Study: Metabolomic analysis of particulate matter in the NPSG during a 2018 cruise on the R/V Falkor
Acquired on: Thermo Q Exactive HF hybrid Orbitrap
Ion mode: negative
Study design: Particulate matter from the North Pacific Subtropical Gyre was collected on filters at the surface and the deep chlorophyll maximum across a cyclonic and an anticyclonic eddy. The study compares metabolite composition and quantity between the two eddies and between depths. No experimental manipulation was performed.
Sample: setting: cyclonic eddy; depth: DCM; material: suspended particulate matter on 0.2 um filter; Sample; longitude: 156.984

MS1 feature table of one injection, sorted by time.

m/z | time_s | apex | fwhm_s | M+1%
104.024 | 985 | 1.3e5 | 7 | -
118.941 | 986 | 9.7e4 | 10 | -
60.870 | 987 | 6.0e5 | 17 | -
137.035 | 987 | 2.0e5 | 25 | -
60.974 | 987 | 1.7e5 | 17 | -
123.019 | 987 | 1.3e5 | 10 | -
238.949 | 987 | 1.0e5 | 7 | -
172.062 | 989 | 2.3e5 | 37 | -
190.073 | 989 | 1.7e5 | 29 | -
216.089 | 989 | 1.5e5 | 28 | -
119.060 | 989 | 1.3e5 | 6 | -
94.963 | 989 | 1.2e5 | 10 | -
95.979 | 989 | 1.0e5 | 21 | -
128.034 | 989 | 9.1e4 | 8 | -
61.004 | 991 | 2.1e5 | 16 | -
60.869 | 992 | 3.9e5 | 6 | -
227.366 | 992 | 1.8e5 | 17 | -
210.078 | 992 | 1.1e5 | 6 | -
137.940 | 992 | 9.7e4 | 28 | -
183.067 | 992 | 8.4e4 | 9 | -
157.051 | 993 | 4.4e5 | 20 | -
202.073 | 993 | 1.7e5 | 41 | -
89.013 | 993 | 1.4e5 | 7 | -
226.054 | 993 | 1.3e5 | 6 | -
150.959 | 993 | 1.1e5 | 22 | -
100.003 | 993 | 1.0e5 | 13 | -
156.056 | 993 | 9.3e4 | 9 | -
160.062 | 993 | 9.0e4 | 8 | -
148.051 | 994 | 6.7e5 | 23 | -
134.035 | 994 | 6.5e5 | 25 | -
81.045 | 994 | 5.0e5 | 38 | -
105.045 | 994 | 5.0e5 | 15 | -
133.051 | 994 | 3.2e5 | 23 | -
121.040 | 994 | 2.8e5 | 31 | -
189.078 | 994 | 2.8e5 | 8 | -
144.056 | 994 | 2.4e5 | 9 | -
173.082 | 994 | 1.7e5 | 28 | -
96.911 | 994 | 1.6e5 | 17 | -
61.009 | 994 | 1.6e5 | 25 | -
135.055 | 994 | 1.4e5 | 33 | -
